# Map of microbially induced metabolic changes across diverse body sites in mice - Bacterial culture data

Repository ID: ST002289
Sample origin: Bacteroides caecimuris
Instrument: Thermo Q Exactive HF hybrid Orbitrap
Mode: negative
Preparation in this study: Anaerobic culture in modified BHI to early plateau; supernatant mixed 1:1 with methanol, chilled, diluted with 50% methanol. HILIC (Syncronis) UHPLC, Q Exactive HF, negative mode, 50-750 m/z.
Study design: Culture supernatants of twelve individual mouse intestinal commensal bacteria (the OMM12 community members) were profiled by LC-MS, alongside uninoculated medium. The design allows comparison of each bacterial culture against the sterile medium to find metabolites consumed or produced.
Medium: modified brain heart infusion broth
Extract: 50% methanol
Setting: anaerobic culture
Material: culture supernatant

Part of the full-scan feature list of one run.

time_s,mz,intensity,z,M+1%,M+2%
303,259.815,2.0e4,-,-,-
303,411.223,2.0e4,-,-,-
303,181.071,1.8e4,-,-,-
303,361.135,1.6e4,-,-,-
303,230.066,1.5e4,-,-,-
303,380.145,1.5e4,-,-,-
303,242.102,1.4e4,-,-,-
303,383.155,1.3e4,-,-,-
303,419.155,1.2e4,-,-,-
304,283.067,1.1e5,1,9,-
304,346.139,5.1e4,1,14,-
304,334.116,2.2e4,-,-,-
304,322.935,1.4e4,-,-,-
304,230.012,1.4e4,-,-,-
305,101.024,2.5e4,-,-,-
305,381.084,1.9e4,-,-,-
305,582.312,1.4e4,-,-,-
306,170.056,1.2e5,1,5,-
306,187.024,7.1e4,-,-,-
306,249.807,3.9e4,-,-,-
306,185.949,2.9e4,1,17,-
306,144.959,2.0e4,-,-,-
306,201.039,1.3e4,-,-,-
306,375.139,1.2e4,-,-,-
306,184.072,1.1e5,1,8,-
306,228.098,9.0e4,1,9,-
306,188.948,8.3e4,-,-,-
306,159.869,4.7e4,-,-,-
306,89.009,2.6e4,-,-,-
306,397.207,2.1e4,-,-,-
307,174.040,4.6e4,-,-,-
307,209.066,2.9e4,-,-,-
307,455.213,2.4e4,-,-,-
307,169.834,1.2e4,-,-,-
308,220.027,3.5e4,-,-,-
308,112.040,2.2e4,-,-,-
309,218.066,5.1e4,-,-,-
309,324.155,1.6e4,-,-,-
309,186.040,1.5e4,-,-,-
309,343.089,8.2e4,-,-,-
309,360.118,5.2e4,1,15,-
309,445.153,4.0e4,-,-,-
309,390.165,3.6e4,1,19,-
309,311.079,3.6e4,1,23,26
309,260.022,3.3e4,-,-,-
309,338.098,2.7e4,-,-,-
309,435.943,1.8e4,-,-,-
309,551.212,1.8e4,-,-,-
309,437.940,1.5e4,-,-,-
309,377.027,1.4e4,-,-,-
309,421.032,1.3e4,-,-,-
309,441.233,1.3e4,-,-,-
309,560.208,1.3e4,-,-,-
310,142.050,4.5e4,-,-,-
310,167.836,3.4e4,-,-,-
310,562.247,3.1e4,1,27,-
310,169.833,2.9e4,-,-,-
310,89.040,2.6e4,-,-,-
310,217.034,1.6e4,-,-,-
310,176.056,1.5e4,-,-,-
311,200.055,2.9e4,-,-,-
311,535.184,2.0e4,-,-,-
311,290.102,1.9e4,-,-,-
311,530.236,1.3e4,-,-,-
312,257.113,5.5e4,1,11,-
312,419.915,3.5e4,-,-,-
312,404.181,2.3e4,-,-,-
312,423.909,1.2e4,-,-,-
312,344.090,1.0e5,1,11,-
312,519.156,8.5e4,1,21,-
312,322.070,7.8e4,-,-,-
312,295.051,7.4e4,1,12,28
312,421.912,3.2e4,-,-,-
312,360.999,2.9e4,-,-,-
312,358.999,2.6e4,-,-,-
312,260.071,2.5e4,-,-,-
312,386.986,2.4e4,-,-,-
312,260.074,2.3e4,-,-,-
312,544.180,2.2e4,-,-,-
312,388.117,2.1e4,-,-,-
312,483.244,2.1e4,-,-,-
312,317.033,2.1e4,-,-,-
312,405.004,2.0e4,-,-,-
312,371.088,1.9e4,-,-,-
312,343.035,1.9e4,-,-,-
312,318.057,1.7e4,-,-,-
312,366.072,1.5e4,-,-,-
312,215.085,1.3e4,-,-,-
313,284.124,2.7e4,-,-,-
313,185.949,2.7e4,-,-,-
314,170.056,1.2e5,1,6,-
314,157.061,4.8e4,-,-,-
314,455.213,1.8e4,-,-,-
314,182.056,1.5e4,-,-,-
315,136.861,1.8e4,-,-,-
315,185.027,1.4e4,-,-,-
315,201.070,1.2e4,-,-,-
315,455.249,1.3e4,-,-,-
315,240.050,1.2e4,-,-,-
316,222.043,1.1e5,1,7,4
316,342.165,8.7e4,1,16,-
316,310.064,2.7e4,-,-,-
316,102.933,2.1e4,-,-,-
316,362.874,2.1e4,-,-,-
316,334.116,1.7e4,-,-,-
317,231.097,8.5e4,1,8,-
318,85.029,1.1e5,-,-,-
318,111.008,5.9e4,-,-,-
319,228.797,2.9e4,-,-,-
319,164.835,2.2e4,-,-,-
319,136.894,1.9e4,-,-,-
319,356.145,1.6e4,-,-,-
319,263.102,1.5e4,-,-,-
319,383.192,1.3e4,-,-,-
319,269.086,1.2e4,-,-,-
320,346.139,9.6e4,1,16,-
320,249.807,9.4e4,-,-,-
320,160.841,8.5e4,-,-,-
320,162.838,8.3e4,-,-,-
320,441.233,8.0e4,1,19,-
320,148.918,7.4e4,-,-,-
320,225.060,4.9e4,-,-,-
320,390.165,3.7e4,1,18,-
320,190.949,3.7e4,-,-,-
320,183.847,3.6e4,-,-,-
320,254.066,3.2e4,-,-,-
320,374.129,2.9e4,1,11,-
320,226.035,2.8e4,-,-,-
320,215.032,2.3e4,-,-,-
320,185.844,2.1e4,-,-,-
320,192.944,1.4e4,-,-,-
320,321.074,1.2e4,-,-,-
321,90.933,8.3e4,-,-,-
321,218.066,7.4e4,1,7,-
321,404.181,4.8e4,1,21,-
321,164.057,2.9e4,-,-,-
321,356.254,2.0e4,-,-,-
322,194.923,7.4e4,-,-,-
322,92.929,3.2e4,-,-,-
322,277.154,1.8e4,-,-,-
322,264.053,1.8e4,-,-,-
322,135.026,1.3e4,-,-,-
323,438.165,5.2e4,1,24,-
323,625.300,3.0e4,1,33,-
323,469.228,2.9e4,1,19,-
323,113.024,2.0e4,-,-,-
323,264.071,1.4e4,-,-,-
324,157.013,4.2e4,-,-,-
324,217.082,2.0e4,-,-,-
325,273.108,9.8e4,1,10,-
325,296.098,2.6e4,-,-,-
325,196.072,5.0e4,-,-,-
325,463.179,2.8e4,-,-,-
325,415.164,1.9e4,-,-,-
325,282.069,1.6e4,-,-,-
325,250.059,1.5e4,-,-,-
325,372.155,1.5e4,-,-,-
325,417.173,1.3e4,-,-,-
326,226.801,6.7e4,-,-,-
326,382.100,6.1e4,1,18,-
326,291.097,2.9e4,-,-,-
326,414.161,2.6e4,-,-,-
326,350.089,2.4e4,-,-,-
326,302.991,2.1e4,-,-,-
326,111.008,2.0e4,-,-,-
326,328.113,1.8e4,-,-,-
326,299.143,1.6e4,-,-,-
326,260.087,1.4e4,-,-,-
327,235.048,1.2e5,1,7,31
327,262.067,1.1e5,1,9,-
327,155.082,1.1e5,1,6,-
327,514.192,8.6e4,1,24,-
327,421.132,7.4e4,1,19,-
327,484.177,6.4e4,1,17,8
327,200.069,6.0e4,-,-,-
327,298.996,5.5e4,1,11,109
327,257.030,5.3e4,-,-,-
327,283.032,4.9e4,1,11,-
327,345.001,4.2e4,-,-,-
327,311.084,4.1e4,-,-,-
327,171.040,3.9e4,-,-,-
327,326.983,3.8e4,-,-,-
327,197.807,3.5e4,-,-,-
327,221.053,3.2e4,-,-,-
327,226.799,3.2e4,-,-,-
327,306.069,3.0e4,-,-,-
327,335.046,2.9e4,-,-,-
327,595.271,2.8e4,-,-,-
327,401.129,2.5e4,-,-,-
327,102.933,2.5e4,-,-,-
327,269.038,2.4e4,-,-,-
327,118.050,2.2e4,-,-,-
327,199.804,2.0e4,-,-,-
327,498.218,1.9e4,-,-,-
327,293.993,1.8e4,-,-,-
327,359.912,1.8e4,-,-,-
327,536.174,1.6e4,-,-,-
327,361.909,1.6e4,-,-,-
327,455.070,1.4e4,-,-,-
327,255.821,1.3e4,-,-,-
327,339.999,1.3e4,-,-,-
327,201.820,1.0e5,-,-,-
327,203.818,3.3e4,-,-,-
327,195.810,2.9e4,-,-,-
327,161.056,2.1e4,-,-,-
327,259.027,1.7e4,-,-,-
327,560.233,1.6e4,-,-,-
327,367.074,1.6e4,-,-,-
327,289.103,1.4e4,-,-,-
327,104.928,1.2e4,-,-,-
328,272.748,3.7e4,-,-,-
328,182.810,1.8e4,-,-,-
328,344.144,1.6e4,-,-,-
329,224.762,1.2e5,-,-,-
329,268.752,1.0e5,-,-,-
329,203.819,8.2e4,-,-,-
329,220.766,6.1e4,-,-,-
329,180.812,5.0e4,-,-,-
329,180.813,4.7e4,-,-,-
329,226.760,2.4e4,-,-,-
329,200.128,1.3e4,-,-,-
329,356.127,1.2e5,1,15,4
329,305.080,8.8e4,1,11,-
329,274.055,7.8e4,1,11,-
329,328.150,4.1e4,1,14,-
329,443.140,1.4e4,-,-,-
330,204.790,1.9e4,-,-,-
330,89.040,1.7e4,-,-,-
330,171.029,1.6e4,-,-,-
330,206.789,1.5e4,-,-,-
331,225.087,6.3e4,-,-,-
331,265.043,5.3e4,-,-,-
331,287.123,4.6e4,1,11,-
331,208.027,2.7e4,-,-,-
331,345.141,2.2e4,-,-,-
331,164.835,2.0e4,-,-,-
331,144.066,2.0e4,-,-,-
331,369.176,1.9e4,-,-,-
331,189.040,1.9e4,-,-,-
331,290.102,1.6e4,-,-,-
332,160.841,7.9e4,-,-,-
332,162.838,7.4e4,-,-,-
332,351.092,4.0e4,1,12,-
332,183.847,3.9e4,-,-,-
332,92.929,2.9e4,-,-,-
332,260.022,1.4e4,-,-,-
333,139.984,4.0e4,-,-,-
333,89.009,1.9e4,-,-,-
333,185.844,1.9e4,-,-,-
334,174.040,6.4e4,-,-,-
334,324.080,2.1e4,-,-,-
334,385.150,1.9e4,-,-,-
334,311.157,1.8e4,-,-,-
334,270.145,1.8e4,-,-,-
334,526.232,1.4e4,-,-,-
335,196.072,7.6e4,1,8,-
335,299.098,1.8e4,-,-,-
336,282.069,3.6e4,-,-,-
336,250.059,2.8e4,-,-,-
336,260.087,1.3e4,-,-,-
336,194.996,1.3e4,-,-,-
336,342.238,5.2e4,1,17,-
336,441.233,1.6e4,-,-,-
336,375.139,1.3e4,-,-,-
336,304.114,1.2e4,-,-,-
337,331.106,9.9e4,-,-,-
337,320.074,4.9e4,-,-,-
337,140.985,2.4e4,-,-,-
337,101.980,1.4e4,-,-,-
337,329.134,1.2e4,-,-,-
338,128.932,9.2e4,-,-,-
338,84.990,5.5e4,-,-,-
338,392.142,5.4e4,1,13,-
338,259.092,4.1e4,-,-,-
339,82.946,1.6e4,-,-,-
339,262.910,1.3e4,-,-,-
339,453.197,1.2e4,-,-,-
339,130.929,1.2e4,-,-,-
339,342.165,8.3e4,1,16,-
339,227.077,3.4e4,-,-,-
339,112.040,3.4e4,-,-,-
339,159.867,1.8e4,-,-,-
339,291.097,1.7e4,-,-,-
339,296.124,1.6e4,-,-,-
341,425.202,8.6e4,1,15,-
341,263.139,4.3e4,-,-,-
341,227.048,3.5e4,-,-,-
341,188.055,3.4e4,-,-,-
341,453.208,2.6e4,1,24,-
341,368.192,2.5e4,-,-,-
341,414.197,2.1e4,-,-,-
341,404.169,2.0e4,-,-,-
342,376.149,2.8e4,-,-,-
342,182.074,2.3e4,-,-,-
342,263.102,2.2e4,-,-,-
342,173.056,4.0e4,-,-,-
342,425.239,2.3e4,1,23,-
342,257.113,2.0e4,-,-,-
343,328.150,9.5e4,1,16,-
343,332.123,8.1e4,1,12,-
343,217.047,5.6e4,-,-,-
345,163.060,3.4e4,-,-,-
345,146.982,2.1e4,-,-,-
345,219.044,1.8e4,-,-,-
345,271.102,5.1e4,1,8,-
345,227.076,4.3e4,-,-,-
345,284.098,3.1e4,-,-,-
345,112.051,2.5e4,-,-,-
345,322.071,1.7e4,-,-,-
345,124.001,1.3e4,-,-,-
345,442.194,1.3e4,-,-,-
345,249.804,1.3e4,-,-,-
345,388.062,1.2e4,-,-,-
346,331.103,4.8e4,-,-,-
346,260.915,3.6e4,-,-,-
346,98.971,3.2e4,-,-,-
346,162.066,2.4e4,-,-,-
346,204.050,1.6e4,-,-,-
346,269.086,1.5e4,-,-,-
346,305.097,1.3e4,-,-,-
347,166.053,6.4e4,-,-,-
347,253.092,5.9e4,-,-,-
347,157.025,5.7e4,-,-,-
347,328.223,4.9e4,1,17,-
347,289.068,3.3e4,-,-,-
347,113.035,2.2e4,-,-,-
347,152.057,1.5e4,-,-,-
347,367.084,1.4e4,-,-,-
348,427.218,2.6e4,1,24,-
348,362.134,1.7e4,-,-,-
348,249.134,9.9e4,-,-,-
348,314.171,4.2e4,1,16,-
348,261.108,2.5e4,-,-,-
348,411.233,1.8e4,-,-,-
348,329.079,1.8e4,-,-,-
348,295.140,1.6e4,-,-,-
348,265.131,1.5e4,-,-,-
348,459.317,1.5e4,-,-,-
348,365.129,1.4e4,-,-,-
348,483.254,1.3e4,-,-,-
348,336.152,1.2e4,-,-,-
349,261.126,7.7e4,1,10,-
349,369.176,2.6e4,1,15,-
349,378.163,1.3e4,-,-,-
350,425.239,6.6e4,1,16,-
350,359.084,6.3e4,1,14,-
350,438.111,3.0e4,1,21,-
351,136.862,8.3e4,-,-,-
351,154.995,4.5e4,-,-,-
351,217.082,4.2e4,-,-,-
351,376.150,2.3e4,-,-,-
351,136.861,2.3e4,-,-,-
351,158.045,1.2e4,-,-,-
351,392.142,4.9e4,1,18,-
351,150.041,4.6e4,-,-,-
351,189.051,3.5e4,-,-,-
351,328.186,3.1e4,-,-,-
351,498.201,2.1e4,1,35,-
351,438.147,1.9e4,-,-,-
351,316.096,1.8e4,-,-,-
351,404.144,1.7e4,-,-,-
352,270.108,1.1e5,1,11,-
352,266.088,5.9e4,-,-,-
352,227.077,2.7e4,-,-,-
352,364.126,1.5e4,-,-,-
353,396.137,3.3e4,-,-,-
353,350.132,2.4e4,-,-,-
353,187.071,1.8e4,-,-,-
354,257.113,9.0e4,1,11,-
354,145.941,2.0e4,-,-,-
354,360.122,1.8e4,-,-,-
354,338.857,1.5e4,-,-,-
354,296.064,1.4e4,-,-,-
354,326.109,1.3e4,-,-,-
355,232.938,2.0e4,-,-,-
355,356.145,6.6e4,-,-,-
355,185.949,2.8e4,-,-,-
355,94.995,1.3e4,-,-,-
356,170.870,1.2e4,-,-,-
357,612.286,8.3e4,1,28,-
357,85.999,2.1e4,-,-,-
357,174.001,1.4e4,-,-,-
357,498.015,1.3e4,-,-,-
357,199.021,1.3e4,-,-,-
358,334.150,5.2e4,1,18,-
358,471.259,4.2e4,1,30,-
358,430.027,3.2e4,1,12,-
358,189.931,3.2e4,-,-,-
358,215.066,2.4e4,-,-,-
358,342.129,2.3e4,-,-,-
358,439.218,1.9e4,-,-,-
358,256.935,1.6e4,-,-,-
358,178.919,1.4e4,-,-,-
358,269.130,1.3e4,-,-,-
358,295.140,9.3e4,1,13,-
358,180.899,8.1e4,-,-,-
358,516.181,3.2e4,1,24,-
358,339.166,3.0e4,1,18,-
358,240.910,1.9e4,-,-,-
358,285.111,1.7e4,-,-,-
